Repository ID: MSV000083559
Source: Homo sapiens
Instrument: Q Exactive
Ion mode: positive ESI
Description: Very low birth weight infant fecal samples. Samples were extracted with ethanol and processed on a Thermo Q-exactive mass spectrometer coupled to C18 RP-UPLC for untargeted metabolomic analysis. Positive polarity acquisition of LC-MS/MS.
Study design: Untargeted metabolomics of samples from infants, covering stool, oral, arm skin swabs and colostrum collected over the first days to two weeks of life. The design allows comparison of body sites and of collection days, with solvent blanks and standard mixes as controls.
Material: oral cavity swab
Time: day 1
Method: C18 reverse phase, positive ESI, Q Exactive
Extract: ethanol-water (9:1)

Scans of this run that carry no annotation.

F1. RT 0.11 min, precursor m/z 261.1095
m/z (Th)|Abund [%]
57.071|23
71.076|5
80.982|5
84.960|9
90.977|31
99.043|5
107.959|5
109.128|5
169.221|5
219.898|6
237.909|62
255.919|7
261.108|100

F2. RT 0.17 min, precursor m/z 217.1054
m/z (Th)|Abund [%]
53.894|2
55.055|3
68.998|2
80.948|3
84.960|6
89.060|3
101.059|4
105.034|6
111.044|16
155.070|28
157.026|6
173.081|35
175.215|3
176.933|4
177.007|4
193.947|4
194.944|59
212.953|4
217.105|100

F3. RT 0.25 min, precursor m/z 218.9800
m/z (Th)|Abund [%]
80.948|6
82.945|78
84.960|3
90.977|28
129.003|6
147.014|8
159.014|3
173.029|3
190.989|12
191.990|3
194.972|3
200.973|15
201.974|4
218.984|100

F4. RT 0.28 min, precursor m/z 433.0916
m/z (Th)|Abund [%]
80.948|100
82.945|48
96.922|10
98.919|6
104.992|7
135.003|7
138.906|5
147.003|7
165.001|8
177.001|5
185.042|10
195.024|5
196.865|5
198.862|9
203.053|28
207.025|6
252.800|5
267.045|36
280.917|5
313.037|10
365.106|90
366.110|16

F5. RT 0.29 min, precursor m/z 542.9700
m/z (Th)|Abund [%]
80.948|35
82.945|27
96.922|7
98.919|5
164.931|12
165.001|6
185.042|14
200.859|3
200.975|17
203.052|28
225.022|9
365.105|100
366.110|37
367.112|9

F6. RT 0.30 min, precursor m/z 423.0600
m/z (Th)|Abund [%]
80.948|56
185.042|13
203.053|28
365.106|100
366.109|15

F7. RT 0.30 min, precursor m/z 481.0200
m/z (Th)|Abund [%]
80.948|4
185.042|8
198.985|12
203.053|19
222.959|5
228.996|3
240.997|4
301.016|9
324.992|6
365.106|100
366.110|15

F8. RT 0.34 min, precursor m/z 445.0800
m/z (Th)|Abund [%]
73.047|9
91.058|43
144.981|12
153.070|6
158.997|68
167.055|9
170.997|52
177.007|29
189.007|38
201.006|10
205.038|25
207.016|6
219.018|100
220.020|7
231.017|11
249.028|33
265.024|52
279.038|85
280.041|8
283.030|10
309.050|9
359.027|12

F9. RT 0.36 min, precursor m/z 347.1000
m/z (Th)|Abund [%]
85.029|2
125.871|1
127.039|1
129.052|4
136.062|14
140.068|4
149.060|5
154.047|1
167.042|7
201.036|1
203.052|9
231.083|4
257.031|5
272.066|1
321.964|1
347.095|100

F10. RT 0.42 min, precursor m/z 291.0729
m/z (Th)|Abund [%]
75.056|3
140.068|6
159.028|100
173.049|6
174.992|23
191.060|6
193.002|17
193.106|3
204.933|5
209.069|4
273.065|10
291.074|24

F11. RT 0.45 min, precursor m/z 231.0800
m/z (Th)|Abund [%]
56.965|3
84.960|10
99.044|6
113.964|8
125.060|5
153.055|14
168.011|3
171.063|100
172.066|7
173.012|7
189.007|7
189.043|6
191.023|7
199.058|8
208.958|10

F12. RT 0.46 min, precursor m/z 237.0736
m/z (Th)|Abund [%]
56.965|13
87.044|11
95.049|4
105.034|10
147.033|6
155.002|17
155.071|4
163.075|3
173.012|100
183.065|3
183.101|6
191.023|75
192.027|3
197.078|4
201.076|3
213.923|6
220.097|6
237.073|24

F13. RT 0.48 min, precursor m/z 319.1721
m/z (Th)|Abund [%]
84.960|3
85.029|29
97.029|5
109.028|27
125.023|13
127.039|3
141.055|90
143.987|3
145.050|11
157.050|34
161.018|17
173.012|10
188.054|40
191.023|11
319.173|100

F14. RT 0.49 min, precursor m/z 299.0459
m/z (Th)|Abund [%]
89.060|7
133.086|4
161.019|100
162.022|6
166.073|7
173.012|11
191.023|9

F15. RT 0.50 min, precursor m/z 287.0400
m/z (Th)|Abund [%]
56.965|5
99.044|10
143.987|6
155.002|8
170.997|24
173.012|42
189.007|100
190.011|5
191.023|28
207.018|42
227.089|6
269.033|5

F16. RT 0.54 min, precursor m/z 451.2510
m/z (Th)|Abund [%]
107.048|4
115.039|5
140.068|6
141.055|5
162.817|4
271.119|17
345.814|4
375.904|4
442.671|5
451.251|100

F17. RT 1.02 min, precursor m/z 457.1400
m/z (Th)|Abund [%]
140.069|32
155.035|6
160.091|5
175.035|5
199.065|62
217.075|93
218.079|6
227.060|31
245.070|100
246.074|7
257.033|17
263.078|7
297.038|34
363.112|28
381.122|41
382.128|4
408.770|5

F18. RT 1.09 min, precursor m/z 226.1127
m/z (Th)|Abund [%]
90.977|6
93.070|3
95.086|3
97.065|3
99.044|3
107.086|6
109.101|4
113.964|3
114.091|100
123.080|5
125.060|5
151.076|4
153.055|8
167.071|5
169.049|3
184.970|5
207.099|11
209.080|4
209.117|3
226.114|24

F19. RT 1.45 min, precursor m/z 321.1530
m/z (Th)|Abund [%]
223.133|7
241.143|7
303.141|100
304.144|16
321.153|68

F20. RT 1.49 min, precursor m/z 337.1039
m/z (Th)|Abund [%]
99.044|1
123.044|1
139.039|2
184.170|14
337.104|100

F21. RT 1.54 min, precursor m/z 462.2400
m/z (Th)|Abund [%]
85.028|4
119.085|4
135.081|9
147.081|4
159.081|4
159.117|4
161.096|6
165.092|6
175.076|8
175.112|5
187.112|6
189.091|4
199.112|4
201.128|7
203.107|12
211.112|6
217.122|8
229.122|9
247.133|32
248.137|5
265.143|100
266.147|15

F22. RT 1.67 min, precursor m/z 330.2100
m/z (Th)|Abund [%]
73.029|3
87.044|100
88.048|4
89.060|5
131.070|6
157.086|3
175.097|28
185.048|6
203.059|39
221.070|16
263.148|5

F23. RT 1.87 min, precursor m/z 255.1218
m/z (Th)|Abund [%]
95.049|13
99.044|24
109.065|26
111.081|17
121.065|12
123.081|12
125.060|16
135.044|25
159.081|18
163.076|13
169.073|13
173.096|12
177.091|30
181.086|13
191.107|31
195.102|15
219.102|48
221.081|13
232.929|13
237.112|54
239.092|27
255.121|100

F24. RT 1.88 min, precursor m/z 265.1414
m/z (Th)|Abund [%]
83.086|3
95.049|3
99.044|5
107.086|4
109.065|4
111.044|5
175.097|5
181.053|4
187.112|4
193.086|4
199.064|38
201.044|5
207.101|4
213.111|5
217.075|24
219.054|4
225.043|14
231.122|4
243.054|100
247.133|5
261.065|30
265.141|66

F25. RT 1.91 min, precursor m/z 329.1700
m/z (Th)|Abund [%]
116.107|11
269.136|100
270.139|14

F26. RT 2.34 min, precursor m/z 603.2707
m/z (Th)|Abund [%]
227.059|18
245.069|95
246.073|8
263.080|43
264.083|4
415.164|100
416.167|19

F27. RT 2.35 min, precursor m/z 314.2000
m/z (Th)|Abund [%]
95.086|7
99.044|4
105.034|10
105.070|3
107.049|100
121.065|4
125.060|4
133.065|68
149.060|75
153.091|3
177.091|4
191.107|6
245.069|5
261.148|4
279.159|5
314.196|4

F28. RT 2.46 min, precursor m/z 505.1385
m/z (Th)|Abund [%]
163.028|5
179.001|15
197.012|45
198.016|3
215.023|11
249.043|6
267.054|80
268.057|10
285.064|14
295.048|100
296.052|13
311.079|5
313.059|10
459.132|3

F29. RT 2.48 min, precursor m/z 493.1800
m/z (Th)|Abund [%]
239.096|4
255.091|4
257.106|5
283.085|47
284.089|6
301.095|100
302.098|10
319.106|5
324.112|4
493.177|6

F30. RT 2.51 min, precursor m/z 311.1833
m/z (Th)|Abund [%]
70.065|30
71.049|42
81.070|26
93.070|34
95.086|46
99.044|43
107.086|46
109.065|28
109.101|29
111.080|33
119.085|27
121.101|30
123.080|51
125.060|41
125.096|55
127.075|31
127.112|33
183.102|26
225.112|35
275.200|28
293.174|46
311.182|100
